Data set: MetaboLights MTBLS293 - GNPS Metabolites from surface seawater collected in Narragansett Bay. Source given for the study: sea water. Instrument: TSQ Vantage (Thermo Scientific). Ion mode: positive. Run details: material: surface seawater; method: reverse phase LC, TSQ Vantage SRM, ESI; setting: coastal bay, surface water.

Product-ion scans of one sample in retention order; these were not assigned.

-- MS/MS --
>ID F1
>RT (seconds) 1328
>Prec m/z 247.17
mass,abundance (%)
105.0524,6
120.9943,4
124.0990,19
130.8895,15
133.0396,11
145.0165,37
150.9789,13
155.0266,4
160.9943,3
169.0667,19
169.8219,4
171.0126,11
173.0203,8
183.1761,7
187.2085,42
189.0715,7
192.0714,7
200.9568,10
206.2201,6
215.2222,9
229.1813,100
232.1114,4

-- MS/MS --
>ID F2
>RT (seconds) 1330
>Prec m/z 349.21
mass,abundance (%)
148.9926,5
235.1799,3
276.1891,3
277.1903,10
295.3384,45
313.2097,4
331.0281,100

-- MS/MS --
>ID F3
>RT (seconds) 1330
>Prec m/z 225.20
mass,abundance (%)
91.0557,6
97.9735,5
99.9761,100
105.0318,7
118.8605,20
122.9529,8
124.8673,5
127.1195,9
141.1411,5
149.0777,23
152.9735,10
166.2055,32
166.9892,6
181.0341,18
182.1822,7
183.0372,32
183.8868,67
189.1979,5
197.0612,17
204.2298,29
207.1156,59
207.9917,7

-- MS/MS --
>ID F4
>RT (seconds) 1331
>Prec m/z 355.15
mass,abundance (%)
102.9439,19
103.9895,5
175.0067,31
176.1177,5
281.0697,6
284.1007,4
295.2975,2
299.0401,44
300.0545,4
310.2262,2
312.0857,6
313.1751,7
314.1299,9
319.0456,5
331.2956,7
336.2659,3
337.0679,23
337.8808,5
340.1050,100
341.1833,22

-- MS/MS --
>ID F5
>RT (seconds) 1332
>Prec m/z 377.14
mass,abundance (%)
144.9449,12
156.0579,16
173.2097,11
213.0984,60
214.2187,31
260.9126,20
277.2213,18
283.1283,12
294.1815,22
306.1707,14
317.0801,35
320.3401,19
331.2001,50
332.3469,37
335.7537,23
345.2411,15
349.0874,13
357.0603,17
358.3014,42
359.2374,100
362.2359,23
363.2067,9

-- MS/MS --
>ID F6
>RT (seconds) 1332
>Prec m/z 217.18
mass,abundance (%)
105.0321,9
127.0374,7
129.1157,13
134.8968,14
145.1404,15
147.0587,23
156.0270,9
156.9920,38
158.9527,17
164.1180,4
171.1082,9
172.1468,6
173.1504,8
173.9544,37
175.1315,38
175.9181,100
184.9772,43
189.0344,8
195.0451,4
198.9731,67
199.9650,12
208.1971,12

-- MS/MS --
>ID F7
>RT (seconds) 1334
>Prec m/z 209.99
mass,abundance (%)
59.9719,2
104.8557,16
110.8630,3
127.0259,100
131.0251,71
131.9326,7
133.0759,3
145.1101,3
150.1359,10
151.0993,3
153.1764,3
154.1041,23
164.1603,3
168.0776,8
168.9696,34
173.8638,4
182.1140,8
190.8462,10
192.0516,15
193.1214,7
194.0465,34
195.0908,7

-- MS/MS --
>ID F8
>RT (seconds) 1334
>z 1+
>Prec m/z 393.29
mass,abundance (%)
121.8403,15
148.9863,75
150.0035,100
167.0619,25
168.9917,16
211.0746,13
232.1487,18
261.1666,19
261.7371,10
262.9774,15
277.1375,16
287.1440,25
295.1327,31
307.1653,10
319.3654,13
322.3265,26
337.1965,13
347.1794,12
349.4268,16
352.0346,23
374.9533,24
375.7213,18

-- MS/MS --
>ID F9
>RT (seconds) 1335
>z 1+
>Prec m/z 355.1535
mass,abundance (%)
103.0935,3
259.0728,2
282.2724,3
283.9911,4
299.0514,44
300.0416,17
301.1742,8
312.1571,3
313.1111,5
325.1710,2
337.2032,2
337.9844,3
340.0909,100
341.0645,74
342.1939,11

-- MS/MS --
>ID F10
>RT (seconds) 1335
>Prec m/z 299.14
mass,abundance (%)
124.9725,15
165.0166,3
174.8947,100
231.2608,4
244.9415,4
253.0741,4
256.9058,6
257.8145,3
263.1214,3
265.2167,3
271.3386,2
281.0189,17
282.2226,3
284.0443,7

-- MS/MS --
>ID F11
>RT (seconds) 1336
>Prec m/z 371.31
mass,abundance (%)
110.8994,12
128.9987,36
147.0017,59
177.2005,4
193.1639,7
197.1150,3
229.2731,3
237.8595,3
240.9892,19
259.0500,100
282.8678,3
284.3156,11
295.1961,12
311.1291,12
313.0692,18
319.2092,4
325.3452,13
329.0255,5
329.9633,12
335.3469,35
341.1631,15
353.2677,43

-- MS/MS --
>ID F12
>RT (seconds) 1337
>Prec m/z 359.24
mass,abundance (%)
182.9440,8
189.8971,9
231.1134,11
243.1018,13
247.1964,7
259.1626,7
262.3175,7
286.2001,10
298.8049,11
301.8965,11
305.7396,10
312.2038,9
315.1511,8
317.1391,29
318.0238,43
319.1113,8
323.2042,11
327.1840,8
330.1772,14
340.3086,24
341.2517,100
342.0962,8

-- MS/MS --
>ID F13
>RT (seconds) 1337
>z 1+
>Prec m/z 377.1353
mass,abundance (%)
145.0643,32
195.2203,4
213.1164,4
215.9494,3
216.9288,7
227.0354,3
256.1746,3
280.8383,5
288.7238,4
296.0927,3
296.8124,4
309.2361,5
313.1376,4
319.2504,5
320.8532,5
333.2130,6
335.1208,5
346.1955,3
359.1145,10
360.1276,18
361.0667,100
363.2816,3

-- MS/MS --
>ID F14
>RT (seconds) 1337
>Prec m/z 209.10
mass,abundance (%)
103.1171,3
127.1347,21
130.9456,100
137.0303,5
150.1859,6
152.9817,3
164.1224,5
166.0854,4
167.1322,6
181.1473,22
188.1421,11
190.9940,26
192.1211,6
193.1729,6
194.1251,8
209.0967,48

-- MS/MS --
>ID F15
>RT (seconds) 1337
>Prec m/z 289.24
mass,abundance (%)
120.9541,9
135.0146,23
137.0133,13
144.9815,18
159.1764,9
175.1711,19
176.9807,19
186.1412,18
203.1098,89
207.0960,34
212.0343,13
216.9019,13
220.9669,82
233.0830,21
234.1745,15
243.0578,15
248.9958,12
253.2593,13
257.2750,32
271.1989,100
272.2267,20
273.8802,21

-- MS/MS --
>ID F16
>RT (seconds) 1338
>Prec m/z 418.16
mass,abundance (%)
183.0833,4
201.0833,5
243.1282,76
257.2129,5
270.3333,4
298.1152,14
308.3697,8
311.0833,4
312.3712,6
319.1264,15
350.2500,4
358.1284,6
365.3155,47
366.0833,2
372.2368,16
373.1897,10
376.9449,17
380.8654,17
389.4368,9
399.4396,73
400.1552,100
400.9229,17

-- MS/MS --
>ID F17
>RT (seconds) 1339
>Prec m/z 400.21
mass,abundance (%)
201.9822,7
213.1097,2
242.9972,3
244.2194,6
252.2909,8
257.0504,2
261.8640,3
279.1793,5
295.1233,9
337.2286,4
340.1103,25
353.7984,15
354.3030,8
355.0983,100
358.3842,8
365.2095,5
369.1512,5
379.1674,3
382.0385,11
383.1981,12
384.7769,15
385.3221,5

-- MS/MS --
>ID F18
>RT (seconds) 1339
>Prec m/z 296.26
mass,abundance (%)
90.0105,32
141.1464,15
164.1833,17
175.1682,30
189.1369,27
200.1497,17
201.9102,19
226.1362,20
237.1641,45
251.1234,17
253.2932,25
253.9671,18
254.8742,65
255.8350,29
261.0499,19
264.3094,32
266.1532,19
268.1695,37
278.1139,100
279.1897,55
280.9004,61
282.0321,26

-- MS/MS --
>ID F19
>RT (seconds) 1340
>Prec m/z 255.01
mass,abundance (%)
80.9646,3
87.8960,100
100.0740,3
123.0061,4
130.0815,7
156.1405,2
173.0761,4
179.0692,5
195.0753,5
196.2220,2
197.0814,8
205.1200,5
211.1594,5
212.1452,17
213.1321,7
214.1401,3
219.0342,4
226.0180,5
237.1302,34
240.1348,4

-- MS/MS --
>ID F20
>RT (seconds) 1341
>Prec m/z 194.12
mass,abundance (%)
57.9363,14
134.9608,69
152.0515,7
152.8797,100
165.9876,44
170.8714,4
172.9866,11
176.0249,6
179.0711,10

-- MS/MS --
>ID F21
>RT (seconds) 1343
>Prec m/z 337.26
mass,abundance (%)
161.0667,49
174.9030,39
179.1245,28
210.0772,28
217.2037,23
223.1501,77
226.2075,25
239.2767,30
255.2130,18
257.2536,51
269.0793,45
277.1622,26
279.0349,92
291.0739,55
295.1460,100
295.8656,44
306.1529,48
307.3673,26
309.2875,18
319.2615,81
320.2315,79
322.3721,19

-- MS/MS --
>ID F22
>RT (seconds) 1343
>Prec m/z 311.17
mass,abundance (%)
121.0878,3
149.0034,100
204.9863,3
255.2709,2
265.0994,3
270.2571,2
275.0243,3
292.9854,11

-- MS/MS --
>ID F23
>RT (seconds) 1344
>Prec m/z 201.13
mass,abundance (%)
66.9071,5
92.9940,2
94.9277,32
118.9475,29
130.0661,7
141.0304,3
156.9160,18
158.9944,42
159.9062,13
171.0663,10
172.0872,2
173.0971,100
183.1284,28
186.1363,3

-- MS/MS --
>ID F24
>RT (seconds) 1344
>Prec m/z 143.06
mass,abundance (%)
73.9960,4
81.0275,10
84.0794,8
90.9501,9
97.0418,28
101.1402,23
101.8689,16
111.0206,10
114.9235,7
124.9073,100

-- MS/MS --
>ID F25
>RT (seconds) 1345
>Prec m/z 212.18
mass,abundance (%)
93.9666,5
118.9940,5
152.1037,4
156.1030,3
170.0827,100
194.0480,7
195.0205,12

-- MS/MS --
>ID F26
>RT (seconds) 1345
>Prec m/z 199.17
mass,abundance (%)
68.9470,9
70.9336,10
80.8918,13
83.0619,17
83.8810,22
94.9032,10
96.9220,34
97.9753,16
99.9398,12
107.1101,8
110.0833,17
111.0420,34
125.1608,7
129.0460,12
149.1649,9
153.0998,24
156.8349,7
158.0435,71
163.0880,8
171.0507,18
178.1460,12
181.1726,100

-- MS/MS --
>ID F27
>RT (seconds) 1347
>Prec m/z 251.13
mass,abundance (%)
101.9736,2
130.1433,2
133.1080,3
162.9708,3
175.0357,2
177.0215,100
181.1763,3
185.0361,4
192.1899,3
195.0555,8
204.8669,49
207.0850,2
209.0144,6
209.9232,2
215.2039,2
221.0422,2
233.1131,20
242.1422,2

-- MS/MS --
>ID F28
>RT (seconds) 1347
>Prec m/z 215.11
mass,abundance (%)
67.0122,3
108.9243,100
127.0172,11
127.8547,3
131.1710,12
132.9925,5
137.0202,5
143.9755,3
155.1269,11
159.0863,24
168.9965,3
171.0706,3
172.0933,9
172.9496,12
179.0317,2
182.9623,3
187.0092,4
191.9227,2
194.0717,3
196.1499,3
197.1479,26
198.0355,8

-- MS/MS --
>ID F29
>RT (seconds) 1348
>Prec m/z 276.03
mass,abundance (%)
106.1144,3
149.9614,5
150.9109,7
163.8781,6
167.9031,12
168.9619,13
170.0355,100
173.1014,11
188.0176,8
191.2059,4
204.2568,8
216.0500,29
217.1938,34
231.0104,10
234.2191,14
234.8443,79
239.0143,18
240.0833,2
257.0603,33
257.9911,5
259.2827,4
261.0537,3

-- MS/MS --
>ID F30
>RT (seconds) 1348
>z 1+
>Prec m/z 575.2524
mass,abundance (%)
183.0473,8
257.2731,12
275.1000,6
316.6954,4
318.8272,4
321.0506,40
331.6627,6
334.3341,4
349.2186,14
361.9125,12
395.0598,13
432.1198,7
439.9472,5
477.4077,18
488.1746,5
512.4511,6
521.4094,8
537.0720,6
539.2173,10
556.1475,6
557.1542,100
558.1974,5
